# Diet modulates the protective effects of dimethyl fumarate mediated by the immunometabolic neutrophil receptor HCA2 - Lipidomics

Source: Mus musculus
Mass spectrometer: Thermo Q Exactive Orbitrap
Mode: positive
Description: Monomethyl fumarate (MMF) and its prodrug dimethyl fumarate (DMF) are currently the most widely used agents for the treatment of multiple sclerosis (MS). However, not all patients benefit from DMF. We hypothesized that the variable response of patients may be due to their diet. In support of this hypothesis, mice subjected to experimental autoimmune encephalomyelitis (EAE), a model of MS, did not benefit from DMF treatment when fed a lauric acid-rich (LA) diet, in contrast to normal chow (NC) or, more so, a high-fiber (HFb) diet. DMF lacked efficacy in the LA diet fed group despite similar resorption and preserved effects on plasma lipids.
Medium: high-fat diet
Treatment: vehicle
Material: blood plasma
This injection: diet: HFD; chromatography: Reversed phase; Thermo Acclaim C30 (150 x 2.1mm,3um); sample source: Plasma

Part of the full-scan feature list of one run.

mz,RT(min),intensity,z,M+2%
1015.812,19.42,9.1e5,1,-
1290.404,19.42,8.9e5,1,77
1014.807,19.42,8.5e5,-,-
939.782,19.42,8.1e5,-,-
1427.387,19.42,7.9e5,-,-
1770.459,19.42,7.7e5,-,-
1290.664,19.42,6.3e5,-,-
367.334,19.42,5.6e5,-,-
1424.386,19.42,5.6e5,-,-
956.765,19.42,5.1e5,-,-
1008.686,19.42,4.4e5,-,-
995.844,19.42,4.4e5,-,-
966.803,19.42,4.1e5,-,-
899.760,19.42,3.2e5,-,-
958.670,19.42,3.1e5,-,-
920.832,19.42,2.8e5,-,-
543.439,19.42,2.7e5,-,-
783.571,19.42,2.5e5,-,-
999.737,19.46,3.7e6,1,-
1822.486,19.46,1.7e6,-,-
1795.470,19.46,6.5e5,1,-
835.677,19.46,4.6e5,1,-
1020.835,19.46,3.9e5,-,-
925.783,19.46,3.1e5,1,-
852.853,19.46,2.3e5,-,-
716.878,19.46,2.3e5,-,-
770.850,19.46,2.1e5,-,-
1826.439,19.52,5.1e6,1,-
1800.425,19.52,3.2e6,1,-
1698.378,19.52,1.5e6,1,-
907.755,19.52,1.2e6,-,-
887.752,19.52,6.1e5,-,-
771.645,19.55,6.9e6,1,16
915.681,19.55,5.7e6,1,-
657.520,19.55,4.9e6,-,-
369.350,19.55,4.0e6,1,-
745.630,19.55,2.3e6,1,-
493.424,19.55,2.1e6,-,-
889.667,19.55,2.1e6,1,-
1724.395,19.55,2.1e6,1,-
1649.368,19.55,2.0e6,-,-
851.712,19.55,1.8e6,1,-
603.533,19.55,1.6e6,1,-
467.408,19.55,1.2e6,-,-
910.760,19.55,8.1e5,-,-
872.750,19.55,6.4e5,-,-
550.490,19.55,6.4e5,-,-
572.474,19.55,5.2e5,-,-
680.596,19.55,3.2e5,-,-
811.603,19.55,2.6e5,-,-
740.674,19.59,4.7e6,1,-
877.727,19.59,4.0e6,-,-
1750.407,19.59,3.3e6,1,-
936.774,19.59,2.0e6,1,61
935.779,19.59,1.8e6,-,-
711.567,19.59,1.6e6,1,-
887.708,19.59,1.3e6,1,-
879.732,19.59,1.0e6,-,-
861.692,19.59,7.4e5,-,-
578.520,19.59,7.2e5,-,-
256.299,19.59,4.3e5,-,-
1776.422,19.64,4.9e6,1,-
1695.442,19.64,4.6e6,1,-
1674.380,19.64,3.4e6,1,-
1771.470,19.64,2.2e6,1,-
1797.487,19.64,2.0e6,1,-
937.723,19.64,1.6e6,1,-
1746.457,19.64,1.2e6,-,-
1669.423,19.64,1.1e6,1,-
1547.321,19.64,5.9e5,-,-
383.329,19.64,3.2e5,-,-
495.439,19.68,9.9e6,1,-
903.741,19.68,9.5e6,1,20
1700.392,19.68,9.1e6,1,-
932.767,19.68,8.1e6,1,-
801.695,19.68,7.8e6,1,19
839.650,19.68,6.6e6,1,19
1721.455,19.68,6.5e6,1,-
1619.408,19.68,6.1e6,1,-
941.697,19.68,5.2e6,1,-
1828.451,19.68,4.4e6,1,-
1802.437,19.68,3.5e6,1,-
856.737,19.68,3.4e6,1,-
991.712,19.68,3.3e6,1,88
1572.333,19.68,3.3e6,1,58
962.790,19.68,3.1e6,1,36
1879.476,19.68,3.0e6,-,-
921.675,19.68,2.9e6,-,-
860.741,19.68,2.8e6,1,29
958.783,19.68,2.5e6,1,-
961.794,19.68,2.1e6,-,-
906.752,19.68,2.0e6,-,-
891.663,19.68,2.0e6,1,-
1823.504,19.68,2.0e6,1,-
813.635,19.68,2.0e6,1,-
1874.519,19.68,1.8e6,1,-
1012.806,19.68,1.7e6,1,-
706.611,19.68,1.6e6,1,-
1129.686,19.68,1.4e6,-,-
1027.637,19.68,1.3e6,-,-
834.728,19.68,1.1e6,-,-
1853.459,19.68,1.0e6,-,-
1043.726,19.68,9.5e5,-,-
775.679,19.68,8.0e5,-,-
673.517,19.68,7.5e5,-,-
955.761,19.68,6.6e5,-,-
990.808,19.68,6.4e5,-,-
983.682,19.68,5.9e5,-,-
1020.797,19.70,3.2e6,1,-
863.688,19.70,2.4e6,-,-
1011.810,19.70,8.8e5,-,-
1752.424,19.74,8.3e6,1,-
865.665,19.74,4.7e6,1,-
1645.424,19.74,4.3e6,1,75
1747.470,19.74,4.0e6,1,-
886.757,19.74,2.4e6,-,-
545.454,19.74,1.9e6,1,-
888.762,19.74,7.1e5,-,-
853.726,19.79,1.0e7,1,-
1778.434,19.79,8.5e6,1,-
1697.455,19.79,7.4e6,1,51
1671.439,19.79,5.3e6,1,-
891.681,19.79,4.9e6,-,-
1773.484,19.79,3.4e6,1,-
912.775,19.79,2.5e6,-,-
918.808,19.79,1.8e6,1,-
892.794,19.79,8.5e5,-,-
1723.470,19.83,8.5e6,1,68
649.518,19.83,2.3e6,1,-
897.653,19.88,4.6e6,-,-
571.470,19.88,2.5e6,1,-
861.732,19.88,1.9e6,-,-
617.512,19.88,1.5e6,-,-
959.683,19.88,1.5e6,-,-
967.809,19.88,1.3e6,-,-
1241.663,19.88,8.3e5,-,-
938.791,19.93,1.0e7,1,27
908.767,19.93,1.0e7,1,-
937.793,19.93,9.0e6,-,-
969.713,19.93,8.3e6,1,25
1022.816,19.93,5.6e6,1,-
1105.682,19.93,3.5e6,1,-
1001.752,19.93,2.2e6,1,-
1796.426,19.93,1.9e6,-,-
914.777,19.93,1.6e6,1,-
913.722,19.97,1.5e6,-,-
1173.673,19.97,9.8e5,-,-
1804.453,20.02,8.4e6,1,-
1880.486,20.02,8.3e6,1,83
1800.505,20.02,7.1e6,-,-
1875.535,20.02,6.2e6,1,72
967.713,20.02,6.1e6,1,-
806.721,20.02,5.1e6,1,18
988.807,20.02,4.9e6,-,-
1799.505,20.02,3.9e6,-,-
647.502,20.02,3.7e6,-,-
1019.727,20.02,3.5e6,-,-
1855.472,20.02,3.3e6,1,-
987.812,20.02,3.0e6,-,-
931.766,20.02,2.5e6,-,-
837.694,20.02,1.9e6,-,-
780.707,20.02,1.7e6,1,-
1849.528,20.02,1.6e6,1,-
1854.465,20.02,1.4e6,-,-
1908.511,20.02,1.2e6,-,-
597.486,20.06,6.3e6,1,-
863.708,20.11,8.3e6,1,-
889.725,20.11,6.8e6,-,-
561.487,20.11,2.5e6,-,-
1742.443,20.11,2.0e6,1,-
587.502,20.11,1.7e6,-,-
1716.424,20.11,1.5e6,1,-
1738.486,20.11,1.2e6,-,-
1075.914,20.15,2.6e6,1,-
940.744,20.15,1.1e6,-,-
1699.473,20.20,9.1e6,-,-
943.713,20.20,6.2e6,1,-
1883.505,20.20,5.9e6,1,24
960.799,20.20,5.0e6,1,-
964.807,20.20,4.3e6,1,37
1878.549,20.20,4.0e6,1,-
1852.538,20.20,3.9e6,1,68
963.810,20.20,3.8e6,-,-
995.728,20.20,3.7e6,-,-
1909.519,20.20,9.5e5,-,-
495.440,20.25,9.2e6,-,-
652.536,20.25,2.0e6,-,-
523.471,20.34,1.1e7,1,-
939.811,20.39,1.0e7,-,-
914.795,20.39,6.4e6,1,29
837.732,20.39,3.3e6,-,-
1809.489,20.43,1.1e7,-,-
1835.505,20.43,8.1e6,-,-
945.714,20.43,4.2e6,-,-
649.518,20.43,3.9e6,1,-
919.714,20.48,5.1e6,1,-
971.728,20.48,4.4e6,1,-
893.700,20.48,4.0e6,1,-
1855.566,20.48,3.5e6,1,-
1107.704,20.48,1.7e6,-,-
